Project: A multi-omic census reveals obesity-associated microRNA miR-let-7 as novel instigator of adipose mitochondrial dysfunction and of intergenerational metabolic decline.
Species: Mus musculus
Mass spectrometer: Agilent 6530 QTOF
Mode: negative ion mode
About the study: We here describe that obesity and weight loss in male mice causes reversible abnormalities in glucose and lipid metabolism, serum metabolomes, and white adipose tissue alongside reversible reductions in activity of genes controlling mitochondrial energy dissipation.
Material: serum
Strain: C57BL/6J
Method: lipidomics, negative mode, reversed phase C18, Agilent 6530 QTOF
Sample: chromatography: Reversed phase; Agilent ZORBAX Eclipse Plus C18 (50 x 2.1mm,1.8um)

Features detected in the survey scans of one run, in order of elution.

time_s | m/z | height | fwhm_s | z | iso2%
429 | 717.598 | 1.1e3 | 11 | - | -
429 | 795.613 | 1.1e3 | 12 | - | -
430 | 197.050 | 2.2e3 | 85 | - | -
430 | 155.005 | 1.8e3 | 8 | - | -
430 | 684.614 | 1.8e3 | 8 | 1 | -
430 | 707.565 | 1.2e3 | 6 | - | -
430 | 944.600 | 2.0e3 | 7 | 1 | -
430 | 269.090 | 1.7e3 | 10 | - | -
430 | 134.047 | 1.1e3 | 23 | - | -
431 | 592.567 | 1.8e3 | 8 | - | -
431 | 423.150 | 1.4e3 | 4 | - | -
431 | 690.587 | 1.1e3 | 13 | - | -
431 | 706.563 | 2.0e3 | 9 | - | -
431 | 630.544 | 1.7e3 | 8 | 1 | -
432 | 353.204 | 2.0e3 | 93 | - | -
432 | 1197.758 | 1.4e3 | 8 | 1 | 50
432 | 441.253 | 1.2e3 | 6 | - | -
432 | 700.588 | 1.1e3 | 10 | - | -
432 | 629.545 | 1.6e3 | 10 | - | -
432 | 101.019 | 1.2e3 | 5 | - | -
433 | 217.121 | 2.4e3 | 12 | - | -
433 | 221.001 | 1.5e3 | 16 | - | -
433 | 340.129 | 1.4e3 | 3 | - | -
433 | 830.617 | 1.2e3 | 2 | 1 | -
434 | 682.614 | 1.6e3 | 10 | - | -
434 | 710.627 | 2.3e3 | 10 | 1 | -
434 | 337.226 | 1.5e3 | 3 | - | -
435 | 101.001 | 2.1e3 | 9 | - | -
435 | 297.083 | 1.3e3 | 26 | - | -
435 | 531.001 | 1.2e3 | 42 | - | -
435 | 572.433 | 1.7e3 | 7 | - | -
435 | 888.610 | 1.4e3 | 11 | - | -
435 | 288.011 | 1.3e3 | 4 | - | -
435 | 160.060 | 1.2e3 | 14 | - | -
435 | 454.112 | 1.2e3 | 4 | - | -
436 | 253.032 | 1.5e3 | 7 | - | -
436 | 421.157 | 2.4e3 | 50 | - | -
437 | 233.029 | 1.4e3 | 15 | - | -
437 | 352.217 | 1.3e3 | 3 | - | -
437 | 849.661 | 1.1e3 | 7 | - | -
